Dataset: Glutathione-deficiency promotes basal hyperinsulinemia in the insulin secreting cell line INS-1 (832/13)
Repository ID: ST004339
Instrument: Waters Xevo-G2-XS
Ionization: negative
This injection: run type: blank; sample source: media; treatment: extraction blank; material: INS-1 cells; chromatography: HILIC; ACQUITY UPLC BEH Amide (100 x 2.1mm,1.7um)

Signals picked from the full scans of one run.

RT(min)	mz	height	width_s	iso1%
0.73	386.211	9.3e3	1	-
0.73	536.346	9.2e3	2	-
0.73	588.258	8.8e3	2	-
0.73	130.086	8.8e3	2	-
0.73	342.264	8.6e3	1	-
0.73	697.484	8.4e3	2	-
0.73	496.270	8.3e3	2	-
0.73	411.348	8.3e3	2	-
0.73	167.107	6.6e3	2	-
0.73	425.105	6.3e3	2	-
0.73	481.422	6.3e3	2	-
0.73	125.096	4.9e3	2	-
0.73	525.226	4.4e3	3	-
0.73	441.353	4.3e3	3	-
0.74	575.377	2.5e4	2	-
0.74	577.393	2.0e4	2	-
0.74	301.014	1.2e4	2	-
0.74	551.376	1.1e4	2	-
0.74	600.308	1.1e4	2	-
0.74	489.238	1.1e4	2	-
0.74	452.224	1.0e4	2	-
0.74	621.387	1.0e4	1	-
0.74	601.278	9.5e3	2	-
0.74	453.389	7.8e3	3	-
0.74	623.400	7.0e3	2	-
0.74	489.116	6.6e3	2	-
0.74	141.090	6.1e3	4	-
0.74	748.519	5.1e3	3	-
0.74	744.552	1.3e4	2	46
0.74	766.539	1.3e4	2	-
0.74	502.200	9.0e3	2	-
0.74	818.581	8.8e3	2	-
0.74	902.686	8.8e3	1	-
0.74	742.535	7.1e3	2	-
0.74	474.205	6.0e3	2	-
0.74	820.593	5.6e3	1	-
0.74	749.511	5.6e3	2	-
0.74	700.499	5.5e3	2	-
0.74	723.499	5.4e3	1	-
0.74	830.588	4.9e3	1	-
